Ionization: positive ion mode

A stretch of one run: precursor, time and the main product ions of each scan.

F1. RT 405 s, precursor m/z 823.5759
[177.1089, Intensität 60; 184.0734, Intensität 100; 215.1254, Intensität 68; 307.2613, Intensität 55; 315.2873, Intensität 80; 819.5240, Intensität 327; 819.6188, Intensität 253; 820.0213, Intensität 271; 820.5179, Intensität 200; 820.6089, Intensität 106; 821.0248, Intensität 51; 821.5328, Intensität 155; 823.5743, Intensität 9999]

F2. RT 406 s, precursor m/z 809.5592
[89.0599, Intensität 57; 215.1284, Intensität 50; 227.1250, Intensität 59; 805.4899, Intensität 88; 805.6100, Intensität 134; 806.4585, Intensität 55; 806.5400, Intensität 58; 806.6120, Intensität 99; 807.4722, Intensität 61; 807.5410, Intensität 153; 809.5593, Intensität 9999]

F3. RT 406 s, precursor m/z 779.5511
[121.1040, Intensität 64; 133.0845, Intensität 115; 307.2579, Intensität 59; 325.2687, Intensität 50; 775.4938, Intensität 343; 775.5819, Intensität 88; 775.9944, Intensität 488; 776.4965, Intensität 398; 776.5899, Intensität 78; 776.9950, Intensität 186; 777.5248, Intensität 198; 779.5480, Intensität 9999]

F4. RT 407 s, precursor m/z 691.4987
[89.0606, Intensität 307; 133.0860, Intensität 274; 175.1030, Intensität 80; 183.2095, Intensität 81; 221.1534, Intensität 104; 675.4574, Intensität 84; 687.4377, Intensität 163; 687.9388, Intensität 1975; 688.4445, Intensität 703; 688.9488, Intensität 393; 689.4472, Intensität 168; 689.4857, Intensität 222; 689.9345, Intensität 87; 691.4965, Intensität 9999]

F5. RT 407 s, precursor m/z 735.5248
[89.0598, Intensität 123; 133.0830, Intensität 53; 177.1150, Intensität 87; 215.1284, Intensität 73; 315.2903, Intensität 56; 545.3446, Intensität 53; 718.4590, Intensität 51; 731.4792, Intensität 306; 731.9641, Intensität 1014; 732.0577, Intensität 53; 732.4703, Intensität 618; 732.5576, Intensität 53; 732.9604, Intensität 190; 733.4482, Intensität 277; 733.5049, Intensität 224; 733.9191, Intensität 52; 733.9718, Intensität 55; 735.5227, Intensität 9999]

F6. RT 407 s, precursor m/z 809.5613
[89.0590, Intensität 58; 177.1144, Intensität 71; 805.6070, Intensität 91; 806.5423, Intensität 61; 806.6185, Intensität 87; 807.5149, Intensität 83; 809.5600, Intensität 9999]

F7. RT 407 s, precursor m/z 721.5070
[89.0604, Intensität 67; 133.0851, Intensität 60; 173.1149, Intensität 59; 184.0772, Intensität 158; 191.1186, Intensität 58; 199.1304, Intensität 51; 215.1263, Intensität 98; 391.2312, Intensität 54; 715.4097, Intensität 69; 717.9441, Intensität 56; 718.4393, Intensität 54; 719.4792, Intensität 97; 719.5033, Intensität 118; 721.5074, Intensität 9999]

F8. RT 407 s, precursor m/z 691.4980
[89.0588, Intensität 337; 133.0851, Intensität 237; 177.1147, Intensität 149; 309.1945, Intensität 90; 687.4464, Intensität 375; 687.9414, Intensität 1683; 688.4426, Intensität 1197; 688.5468, Intensität 70; 688.9429, Intensität 648; 689.4832, Intensität 293; 691.4958, Intensität 9999]

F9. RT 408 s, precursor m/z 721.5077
[89.0594, Intensität 173; 133.0859, Intensität 97; 184.0709, Intensität 58; 701.3926, Intensität 53; 719.4410, Intensität 127; 719.4877, Intensität 156; 721.5077, Intensität 9999]

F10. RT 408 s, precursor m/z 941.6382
[307.2691, Intensität 55; 937.5536, Intensität 57; 937.6840, Intensität 252; 938.5897, Intensität 61; 938.6744, Intensität 55; 939.6277, Intensität 91; 939.6865, Intensität 76; 941.6384, Intensität 9999]

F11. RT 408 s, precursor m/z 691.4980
[89.0586, Intensität 208; 133.0858, Intensität 184; 227.1243, Intensität 77; 283.2664, Intensität 162; 687.4410, Intensität 228; 687.9403, Intensität 1771; 688.4446, Intensität 1138; 688.9457, Intensität 324; 689.4681, Intensität 250; 691.4974, Intensität 9999]

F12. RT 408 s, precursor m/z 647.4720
[89.0595, Intensität 484; 133.0878, Intensität 195; 177.1137, Intensität 212; 199.1331, Intensität 92; 283.2644, Intensität 161; 643.4127, Intensität 209; 643.9167, Intensität 2052; 644.4144, Intensität 1267; 644.5222, Intensität 116; 644.9186, Intensität 455; 645.4207, Intensität 336; 645.4500, Intensität 448; 647.4714, Intensität 9999]

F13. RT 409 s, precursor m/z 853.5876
[849.5420, Intensität 81; 849.6292, Intensität 157; 850.5371, Intensität 79; 850.6441, Intensität 72; 851.5581, Intensität 129; 853.5861, Intensität 9999]

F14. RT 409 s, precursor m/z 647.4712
[89.0590, Intensität 397; 133.0841, Intensität 393; 283.2575, Intensität 119; 643.4136, Intensität 157; 643.9143, Intensität 2754; 644.4169, Intensität 1393; 644.9202, Intensität 493; 645.4508, Intensität 301; 647.4700, Intensität 9999]

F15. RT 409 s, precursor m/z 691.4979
[89.0613, Intensität 145; 133.0871, Intensität 108; 283.2627, Intensität 223; 687.4424, Intensität 162; 687.9414, Intensität 1451; 688.4449, Intensität 925; 688.9439, Intensität 315; 689.4500, Intensität 224; 691.4969, Intensität 9999]

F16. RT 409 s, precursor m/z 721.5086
[89.0593, Intensität 51; 133.0838, Intensität 67; 184.0724, Intensität 58; 717.4581, Intensität 53; 717.9285, Intensität 63; 718.4399, Intensität 74; 718.5540, Intensität 87; 719.4343, Intensität 167; 719.4983, Intensität 160; 719.9382, Intensität 72; 721.5074, Intensität 9999]

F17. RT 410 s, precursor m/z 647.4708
[89.0605, Intensität 195; 133.0860, Intensität 263; 177.1113, Intensität 124; 283.2607, Intensität 199; 643.4167, Intensität 201; 643.9157, Intensität 2274; 644.4185, Intensität 1789; 644.9136, Intensität 485; 645.4250, Intensität 198; 645.4661, Intensität 249; 647.4709, Intensität 9999]

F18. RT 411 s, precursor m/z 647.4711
[89.0585, Intensität 229; 133.0852, Intensität 230; 177.1119, Intensität 157; 283.2626, Intensität 195; 643.4127, Intensität 183; 643.9155, Intensität 2248; 644.4165, Intensität 1373; 644.9205, Intensität 388; 645.4475, Intensität 212; 647.4706, Intensität 9999]

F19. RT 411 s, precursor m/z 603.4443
[89.0610, Intensität 409; 133.0851, Intensität 372; 175.0907, Intensität 95; 177.1104, Intensität 182; 185.1300, Intensität 97; 221.1384, Intensität 171; 283.2665, Intensität 240; 315.2868, Intensität 119; 445.3677, Intensität 102; 599.3886, Intensität 209; 599.8900, Intensität 2178; 600.3898, Intensität 1555; 600.8869, Intensität 323; 601.3955, Intensität 245; 601.8846, Intensität 88; 603.4440, Intensität 9999]

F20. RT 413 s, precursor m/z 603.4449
[85.0999, Intensität 82; 89.0583, Intensität 174; 133.0852, Intensität 372; 177.1131, Intensität 200; 183.2084, Intensität 92; 283.2626, Intensität 437; 284.2629, Intensität 96; 323.2271, Intensität 80; 599.3804, Intensität 95; 599.8879, Intensität 1681; 600.3909, Intensität 1827; 600.8925, Intensität 553; 601.4045, Intensität 259; 603.4434, Intensität 9999]

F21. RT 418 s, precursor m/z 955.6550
[951.6230, Intensität 572; 951.7078, Intensität 202; 952.6284, Intensität 351; 952.7177, Intensität 93; 953.5806, Intensität 97; 953.6503, Intensität 97; 955.6537, Intensität 9999]

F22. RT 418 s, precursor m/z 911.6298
[89.0604, Intensität 120; 907.6007, Intensität 331; 907.6731, Intensität 240; 908.5941, Intensität 290; 908.6833, Intensität 116; 909.6072, Intensität 173; 911.6293, Intensität 9999]

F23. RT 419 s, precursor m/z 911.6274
[907.5944, Intensität 320; 907.6868, Intensität 178; 908.6008, Intensität 337; 908.6736, Intensität 120; 909.6087, Intensität 173; 911.6289, Intensität 9999]

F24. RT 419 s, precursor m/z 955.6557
[89.0607, Intensität 61; 951.6230, Intensität 538; 951.7040, Intensität 260; 952.6375, Intensität 310; 953.6288, Intensität 177; 955.6548, Intensität 9999]

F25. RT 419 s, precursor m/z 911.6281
[907.5955, Intensität 565; 907.6690, Intensität 314; 908.5990, Intensität 353; 908.6758, Intensität 96; 909.6080, Intensität 190; 909.6796, Intensität 50; 911.6276, Intensität 9999]

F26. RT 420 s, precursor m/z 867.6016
[863.5690, Intensität 247; 863.6489, Intensität 110; 864.5717, Intensität 220; 865.5815, Intensität 165; 867.6017, Intensität 9999]

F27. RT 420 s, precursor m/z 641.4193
[89.0604, Intensität 2068; 133.0863, Intensität 1979; 177.1119, Intensität 1725; 309.2784, Intensität 9999; 310.2812, Intensität 2805; 311.2751, Intensität 431; 327.2036, Intensität 411; 330.2383, Intensität 466; 371.2313, Intensität 560; 638.3950, Intensität 1061; 638.9117, Intensität 1041; 639.3947, Intensität 972]

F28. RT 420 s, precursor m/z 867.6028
[863.5667, Intensität 292; 863.6475, Intensität 173; 864.5723, Intensität 270; 864.6530, Intensität 86; 865.5847, Intensität 179; 867.6022, Intensität 9999]

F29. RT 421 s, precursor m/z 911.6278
[907.5975, Intensität 519; 908.5265, Intensität 56; 908.6014, Intensität 393; 908.6792, Intensität 85; 909.6130, Intensität 161; 911.6289, Intensität 9999]

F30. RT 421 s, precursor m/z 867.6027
[863.5673, Intensität 322; 863.6440, Intensität 182; 864.5756, Intensität 308; 864.6574, Intensität 82; 865.5875, Intensität 184; 867.6021, Intensität 9999]
